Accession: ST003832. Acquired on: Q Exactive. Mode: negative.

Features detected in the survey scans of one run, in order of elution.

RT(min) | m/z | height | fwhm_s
2.71 | 473.073 | 7.9e4 | 43
2.72 | 91.022 | 3.0e5 | 46
2.72 | 192.067 | 2.0e5 | 33
2.72 | 466.089 | 1.9e5 | 30
2.75 | 248.523 | 1.2e5 | 27
2.75 | 259.533 | 1.1e5 | 26
2.75 | 102.020 | 6.2e4 | 36
2.77 | 204.052 | 5.0e5 | 35
2.80 | 259.031 | 3.6e5 | 27
2.80 | 449.076 | 2.0e5 | 33
2.80 | 957.206 | 1.1e5 | 33
2.80 | 420.069 | 8.8e4 | 37
2.80 | 394.105 | 8.3e4 | 26
2.80 | 125.036 | 7.8e4 | 36
2.80 | 956.210 | 4.9e4 | 23
2.80 | 555.067 | 4.6e4 | 34
2.80 | 232.047 | 4.5e4 | 27
2.82 | 395.101 | 2.9e5 | 25
2.82 | 272.042 | 6.0e4 | 32
2.82 | 190.055 | 2.6e5 | 23
2.82 | 284.032 | 6.6e4 | 24
2.85 | 121.030 | 5.7e5 | 41
2.85 | 75.009 | 1.4e5 | 8
2.85 | 145.034 | 1.0e5 | 32
2.85 | 103.004 | 5.7e4 | 9
2.85 | 72.009 | 5.7e4 | 32
2.87 | 928.212 | 9.0e4 | 20
2.87 | 898.185 | 4.8e4 | 15
2.87 | 249.019 | 4.7e4 | 21
2.90 | 186.041 | 6.5e4 | 67
2.92 | 445.079 | 7.0e4 | 21
2.92 | 101.061 | 2.8e5 | 38
2.92 | 929.208 | 1.9e5 | 20
2.92 | 390.074 | 1.6e5 | 40
2.92 | 897.183 | 1.3e5 | 21
2.92 | 869.189 | 1.2e5 | 24
2.92 | 418.081 | 1.2e5 | 18
2.92 | 367.089 | 1.1e5 | 23
2.92 | 143.035 | 1.1e5 | 42
2.92 | 896.186 | 7.0e4 | 20
2.92 | 868.192 | 5.4e4 | 20
2.94 | 419.065 | 5.0e5 | 41
2.95 | 206.039 | 1.3e5 | 27
2.95 | 309.010 | 1.0e5 | 23
2.97 | 131.035 | 2.0e5 | 32
3.00 | 161.046 | 6.4e5 | 27
3.00 | 207.831 | 1.3e5 | 20
3.00 | 418.069 | 1.2e5 | 36
3.00 | 154.015 | 6.7e4 | 53
3.00 | 975.215 | 5.4e4 | 24
3.02 | 435.060 | 3.1e5 | 45
3.02 | 305.764 | 9.9e4 | 14
3.02 | 439.091 | 8.5e4 | 37
3.02 | 294.801 | 6.8e4 | 15
3.02 | 223.799 | 6.3e5 | 18
3.02 | 196.867 | 6.2e5 | 23
3.02 | 214.833 | 5.8e5 | 23
3.02 | 212.835 | 5.1e5 | 23
3.02 | 203.869 | 4.6e5 | 21
3.02 | 221.801 | 4.5e5 | 17
3.02 | 132.868 | 4.5e5 | 33
3.02 | 205.868 | 4.3e5 | 18
3.02 | 225.796 | 3.7e5 | 8
3.02 | 205.833 | 3.4e5 | 20
3.02 | 203.835 | 3.0e5 | 20
3.02 | 294.766 | 2.6e5 | 14
3.02 | 125.900 | 2.5e5 | 41
3.02 | 216.831 | 2.3e5 | 23
3.02 | 379.053 | 2.0e5 | 24
3.02 | 312.732 | 1.7e5 | 6
3.02 | 303.766 | 1.7e5 | 11
3.02 | 296.764 | 1.6e5 | 14
3.02 | 353.050 | 1.6e5 | 21
3.02 | 292.768 | 1.5e5 | 14
3.02 | 283.802 | 1.5e5 | 14
3.02 | 314.730 | 1.3e5 | 6
3.02 | 136.863 | 1.1e5 | 47
3.02 | 127.898 | 1.0e5 | 42
3.02 | 301.768 | 1.0e5 | 11
3.02 | 227.794 | 8.8e4 | 11
3.02 | 383.699 | 8.5e4 | 9
3.02 | 915.193 | 8.0e4 | 15
3.02 | 310.734 | 7.2e4 | 12
3.02 | 385.697 | 7.1e4 | 8
3.02 | 159.030 | 4.8e4 | 115
3.02 | 392.699 | 4.6e4 | 6
3.02 | 186.114 | 4.5e4 | 26
3.02 | 224.878 | 4.5e4 | 17
3.04 | 257.031 | 4.7e4 | 21
3.05 | 116.935 | 6.2e5 | 27
3.05 | 219.864 | 3.3e5 | 18
3.05 | 285.800 | 1.9e5 | 15
3.05 | 198.866 | 1.4e5 | 27
3.05 | 434.064 | 8.7e4 | 42
3.05 | 287.798 | 8.0e4 | 15
3.05 | 292.802 | 6.7e4 | 13
3.05 | 231.032 | 6.3e4 | 23
3.05 | 176.039 | 6.2e4 | 20
3.05 | 223.861 | 6.1e4 | 15
3.05 | 122.033 | 5.0e4 | 29
3.05 | 129.014 | 4.9e4 | 21
3.07 | 105.936 | 4.3e5 | 29
3.07 | 221.863 | 3.0e5 | 16
3.07 | 75.009 | 1.9e5 | 15
3.07 | 207.866 | 9.3e4 | 21
3.07 | 185.869 | 4.6e4 | 11
3.10 | 187.025 | 4.2e5 | 33
3.10 | 107.934 | 2.1e5 | 29
3.10 | 131.935 | 5.3e4 | 18
3.12 | 174.041 | 1.2e5 | 39
3.12 | 566.127 | 6.2e4 | 24
3.12 | 175.042 | 5.0e4 | 14
3.14 | 244.047 | 1.1e5 | 29
3.14 | 387.039 | 5.5e4 | 21
3.15 | 307.085 | 1.6e5 | 12
3.15 | 146.926 | 9.5e4 | 23
3.15 | 148.925 | 4.8e4 | 21
3.17 | 565.124 | 2.7e5 | 28
3.17 | 119.035 | 1.5e5 | 26
3.17 | 162.013 | 1.1e5 | 30
3.17 | 238.073 | 8.9e4 | 19
3.17 | 235.046 | 5.2e4 | 18
3.19 | 564.128 | 5.9e4 | 27
3.23 | 134.865 | 2.3e5 | 44
3.23 | 253.020 | 9.0e4 | 20
3.23 | 182.046 | 5.9e4 | 29
3.23 | 129.015 | 5.7e4 | 9
3.23 | 293.069 | 4.5e4 | 33
3.25 | 335.080 | 6.5e5 | 15
3.25 | 105.019 | 3.6e5 | 178
3.25 | 365.037 | 2.3e5 | 26
3.25 | 334.084 | 1.5e5 | 15
3.25 | 188.021 | 1.5e5 | 29
3.25 | 269.031 | 1.2e5 | 21
3.25 | 145.008 | 5.8e4 | 6
3.25 | 174.013 | 4.9e4 | 23
3.28 | 189.005 | 9.4e4 | 26
3.28 | 147.019 | 9.1e4 | 48
3.28 | 375.489 | 8.1e4 | 17
3.28 | 376.488 | 4.7e4 | 21
3.28 | 202.036 | 4.5e4 | 32
3.30 | 121.041 | 6.3e4 | 63
3.33 | 127.004 | 4.3e5 | 48
3.33 | 202.012 | 3.9e5 | 26
3.33 | 220.047 | 9.9e4 | 21
3.33 | 168.067 | 8.6e4 | 24
3.33 | 129.015 | 7.8e4 | 12
3.33 | 116.007 | 6.8e4 | 33
3.33 | 362.034 | 6.7e4 | 26
3.33 | 153.067 | 5.3e4 | 51
3.35 | 258.062 | 7.1e4 | 24
3.35 | 203.037 | 6.9e4 | 33
3.38 | 378.074 | 2.8e5 | 23
3.38 | 406.069 | 2.1e5 | 17
3.38 | 380.073 | 1.5e5 | 23
3.38 | 87.045 | 1.5e5 | 36
3.38 | 533.060 | 9.2e4 | 15
3.38 | 336.083 | 8.6e4 | 18
3.38 | 229.036 | 6.8e4 | 18
3.38 | 145.020 | 6.4e4 | 15
3.38 | 350.063 | 5.3e4 | 29
3.38 | 135.057 | 4.6e4 | 44
3.38 | 349.032 | 4.5e4 | 39
3.40 | 425.059 | 2.5e5 | 21
3.40 | 321.064 | 1.8e5 | 29
3.40 | 129.015 | 7.6e4 | 20
3.40 | 337.907 | 7.4e4 | 62
3.40 | 145.009 | 6.6e4 | 12
3.40 | 320.068 | 5.5e4 | 23
3.40 | 169.015 | 5.3e4 | 73
3.40 | 183.013 | 5.2e4 | 21
3.40 | 180.031 | 4.6e4 | 29
3.42 | 436.092 | 7.1e4 | 33
3.43 | 111.056 | 6.4e4 | 35
3.45 | 275.041 | 1.4e5 | 42
3.45 | 228.052 | 1.3e5 | 25
3.45 | 129.024 | 7.7e4 | 15
3.45 | 406.081 | 5.3e4 | 8
3.45 | 129.059 | 4.6e4 | 11
3.45 | 316.068 | 4.5e4 | 33
3.48 | 385.064 | 1.1e5 | 24
3.48 | 203.003 | 8.2e4 | 18
3.48 | 129.024 | 8.0e4 | 26
3.48 | 137.036 | 4.8e4 | 20
3.50 | 233.012 | 5.3e4 | 18
3.53 | 145.009 | 5.2e4 | 21
3.53 | 215.068 | 4.5e4 | 18
3.55 | 133.014 | 4.4e5 | 130
3.55 | 129.015 | 5.7e4 | 14
3.55 | 145.021 | 5.3e4 | 21
3.58 | 185.010 | 6.9e4 | 18
3.58 | 94.030 | 5.0e4 | 35
3.58 | 126.020 | 4.6e4 | 51
3.63 | 268.047 | 9.2e4 | 39
3.63 | 192.067 | 5.0e4 | 24
3.63 | 227.794 | 4.6e4 | 6
3.65 | 93.035 | 5.5e4 | 38
3.65 | 199.025 | 4.9e4 | 43
3.70 | 351.058 | 8.2e4 | 30
3.72 | 469.116 | 1.6e5 | 11
3.73 | 128.981 | 5.9e4 | 41
3.73 | 942.193 | 4.5e4 | 30
3.73 | 176.029 | 4.5e4 | 38
3.75 | 245.031 | 4.3e5 | 24
3.75 | 236.005 | 2.7e5 | 48
3.75 | 348.030 | 1.7e5 | 53
3.75 | 294.994 | 1.7e5 | 48
3.75 | 125.900 | 1.0e5 | 18
3.75 | 152.036 | 7.7e4 | 69
3.75 | 272.042 | 5.8e4 | 30
3.75 | 507.118 | 4.9e4 | 35
3.75 | 836.165 | 4.7e4 | 6
3.77 | 491.084 | 6.9e4 | 26
3.77 | 683.115 | 6.0e4 | 27
3.77 | 337.042 | 5.9e4 | 27
3.78 | 459.057 | 1.1e5 | 23
3.78 | 129.015 | 8.8e4 | 12
3.78 | 915.192 | 4.9e4 | 35
3.78 | 145.009 | 4.7e4 | 15
3.80 | 208.986 | 2.9e5 | 60
3.80 | 453.095 | 1.3e5 | 42
3.80 | 210.983 | 1.1e5 | 13
3.80 | 129.024 | 7.6e4 | 21
3.80 | 103.999 | 5.2e4 | 48
3.82 | 469.115 | 1.6e5 | 4
3.83 | 261.062 | 5.4e4 | 14
3.83 | 112.041 | 4.9e4 | 51
3.85 | 155.083 | 1.8e5 | 22
3.85 | 74.991 | 7.2e4 | 13
3.85 | 962.204 | 6.9e4 | 37
3.88 | 179.055 | 1.7e5 | 31
3.88 | 856.177 | 1.4e5 | 25
3.88 | 943.191 | 1.0e5 | 28
3.88 | 837.163 | 8.8e4 | 28
3.88 | 129.025 | 6.9e4 | 13
3.88 | 160.026 | 6.8e4 | 42
3.90 | 469.130 | 4.5e4 | 31
3.90 | 269.026 | 9.8e4 | 33
3.90 | 129.015 | 7.8e4 | 18
3.90 | 795.150 | 7.8e4 | 16
3.90 | 751.150 | 5.0e4 | 16
3.93 | 854.177 | 2.0e5 | 25
3.93 | 960.205 | 1.2e5 | 28
3.93 | 115.040 | 1.1e5 | 54
3.93 | 88.988 | 1.1e5 | 71
3.93 | 163.016 | 7.5e4 | 19
3.95 | 372.972 | 9.0e4 | 24
3.95 | 469.137 | 7.1e4 | 43
3.95 | 154.999 | 4.4e5 | 42
3.95 | 748.149 | 2.8e5 | 19
3.95 | 573.077 | 1.0e5 | 30
3.95 | 195.042 | 6.8e4 | 21
3.95 | 891.243 | 6.2e4 | 15
3.95 | 113.025 | 5.7e4 | 95
3.95 | 997.270 | 5.2e4 | 25
3.95 | 901.177 | 4.5e4 | 24
3.98 | 749.145 | 6.6e5 | 19
3.98 | 373.023 | 4.3e5 | 27
3.98 | 855.173 | 4.2e5 | 24
3.98 | 468.118 | 3.9e5 | 44
3.98 | 335.044 | 2.7e5 | 15
3.98 | 142.999 | 2.2e5 | 12
3.98 | 365.080 | 2.1e5 | 42
3.98 | 467.121 | 1.9e5 | 53
3.98 | 372.027 | 1.3e5 | 18
3.98 | 75.026 | 1.1e5 | 10
3.98 | 75.006 | 1.0e5 | 6
3.98 | 478.102 | 6.8e4 | 22
3.98 | 334.047 | 6.3e4 | 14
3.98 | 279.025 | 6.2e4 | 19
3.98 | 129.058 | 5.8e4 | 13
3.98 | 393.033 | 5.2e4 | 15
3.98 | 103.031 | 5.1e4 | 9
3.98 | 293.998 | 4.7e4 | 45
4.00 | 75.010 | 3.7e5 | 6
4.00 | 961.201 | 2.3e5 | 31
4.00 | 217.017 | 7.9e4 | 21
4.00 | 393.085 | 5.9e4 | 48
4.00 | 572.080 | 5.4e4 | 15
4.00 | 145.051 | 5.4e4 | 46
4.00 | 137.025 | 5.1e4 | 49
4.00 | 956.244 | 4.5e4 | 22
4.03 | 713.125 | 1.2e5 | 19
4.03 | 141.067 | 1.0e5 | 24
4.03 | 607.095 | 9.3e4 | 15
4.03 | 844.578 | 4.6e4 | 6
4.05 | 379.034 | 6.5e4 | 9
4.05 | 171.067 | 4.9e4 | 7
4.08 | 177.041 | 3.8e5 | 40
4.08 | 219.015 | 3.4e5 | 30
4.08 | 142.999 | 2.7e5 | 7
4.08 | 505.101 | 1.9e5 | 19
4.08 | 406.053 | 6.0e4 | 40
4.08 | 477.102 | 5.8e4 | 14
4.08 | 117.023 | 5.6e4 | 6
4.08 | 221.020 | 5.3e4 | 7
4.08 | 224.057 | 4.7e4 | 3
4.08 | 143.035 | 4.7e4 | 7
4.10 | 215.068 | 1.2e5 | 27
4.10 | 472.109 | 8.6e4 | 33
4.10 | 85.005 | 5.1e4 | 7
4.12 | 153.991 | 8.4e4 | 30
4.12 | 117.015 | 8.1e4 | 9
4.12 | 253.020 | 6.5e4 | 74
4.12 | 709.074 | 6.2e4 | 9
4.12 | 146.025 | 4.6e4 | 6
4.15 | 157.015 | 1.0e5 | 42
4.15 | 789.553 | 5.9e4 | 36
4.15 | 871.596 | 4.8e4 | 13
4.15 | 376.043 | 4.7e4 | 34
4.17 | 142.999 | 2.1e5 | 16
4.17 | 409.027 | 9.7e4 | 12
4.17 | 554.091 | 9.0e4 | 15
4.17 | 125.900 | 7.4e4 | 9
4.17 | 103.000 | 6.2e4 | 7
4.20 | 182.991 | 8.6e4 | 13
4.20 | 575.070 | 6.0e4 | 18
4.20 | 722.517 | 5.3e4 | 19
4.20 | 101.036 | 5.1e4 | 13
4.20 | 174.041 | 4.5e4 | 18
4.22 | 681.099 | 9.0e4 | 21
4.22 | 405.049 | 4.2e5 | 54
4.22 | 313.038 | 2.9e5 | 29
4.22 | 117.015 | 1.5e5 | 6
4.22 | 284.533 | 1.4e5 | 34
4.22 | 396.052 | 1.3e5 | 37
4.22 | 374.042 | 9.3e4 | 26
4.22 | 288.045 | 8.9e4 | 24
4.22 | 434.063 | 6.3e4 | 12
4.22 | 887.568 | 6.2e4 | 7
4.22 | 473.075 | 6.1e4 | 18
4.22 | 468.093 | 5.7e4 | 15
4.22 | 145.051 | 5.1e4 | 6
4.22 | 94.030 | 4.8e4 | 15
4.25 | 221.020 | 8.9e4 | 6
4.27 | 509.079 | 5.1e5 | 33
4.27 | 243.052 | 2.9e5 | 21
4.27 | 223.035 | 2.3e5 | 37
4.27 | 117.024 | 1.4e5 | 9
4.27 | 85.005 | 6.0e4 | 19
4.27 | 86.033 | 5.1e4 | 100
4.27 | 397.053 | 4.7e4 | 12
4.27 | 569.071 | 4.5e4 | 27
4.30 | 284.032 | 4.5e5 | 42
4.30 | 406.069 | 3.0e5 | 33
4.30 | 115.999 | 1.7e5 | 28
4.30 | 74.001 | 1.6e5 | 42
4.30 | 88.988 | 1.3e5 | 12
4.30 | 89.028 | 1.3e5 | 6
4.30 | 404.053 | 1.2e5 | 33
4.30 | 552.089 | 8.3e4 | 26
4.30 | 312.042 | 7.9e4 | 28
4.30 | 221.042 | 7.2e4 | 13
4.30 | 275.058 | 6.7e4 | 13
4.30 | 361.040 | 6.6e4 | 57
4.30 | 338.973 | 4.5e4 | 6
4.32 | 553.086 | 3.2e5 | 25
4.32 | 375.039 | 3.1e5 | 33
4.32 | 378.058 | 1.4e5 | 43
4.32 | 517.065 | 1.3e5 | 27
4.32 | 382.035 | 1.3e5 | 25
4.32 | 510.083 | 1.1e5 | 33
4.32 | 462.070 | 6.4e4 | 12
4.32 | 699.129 | 5.4e4 | 27
4.32 | 346.542 | 5.0e4 | 10
4.32 | 477.053 | 4.7e5 | 25
4.32 | 307.085 | 3.6e5 | 22
4.32 | 87.009 | 3.4e5 | 72
4.32 | 419.029 | 3.3e5 | 24
4.32 | 467.086 | 2.5e5 | 27
4.32 | 91.029 | 1.5e5 | 37
4.32 | 182.994 | 1.0e5 | 16
4.32 | 176.029 | 9.4e4 | 34
4.32 | 418.032 | 9.4e4 | 12
4.32 | 151.004 | 8.0e4 | 30
4.32 | 886.560 | 7.2e4 | 36
4.32 | 145.010 | 6.7e4 | 9
4.32 | 842.562 | 6.5e4 | 13
4.32 | 157.087 | 6.1e4 | 18
4.32 | 143.072 | 6.0e4 | 12
4.32 | 566.091 | 4.9e4 | 21
4.32 | 438.967 | 4.5e4 | 6
4.34 | 227.020 | 9.3e4 | 18
4.34 | 303.054 | 8.7e4 | 28
4.35 | 210.987 | 1.7e5 | 39
4.35 | 89.002 | 1.1e5 | 9
4.35 | 219.107 | 8.1e4 | 46
4.35 | 400.999 | 7.3e4 | 19
4.35 | 142.051 | 6.4e4 | 12
4.35 | 203.037 | 6.4e4 | 7
4.35 | 466.089 | 6.4e4 | 34
4.35 | 143.035 | 6.3e4 | 13
4.35 | 443.081 | 5.0e4 | 6
4.37 | 96.978 | 8.5e4 | 75
4.37 | 169.015 | 8.4e4 | 60
4.37 | 742.543 | 6.0e4 | 19
4.37 | 175.042 | 5.8e4 | 13
4.37 | 822.583 | 4.8e4 | 9
4.37 | 241.218 | 4.8e4 | 7
4.37 | 488.058 | 4.5e4 | 27
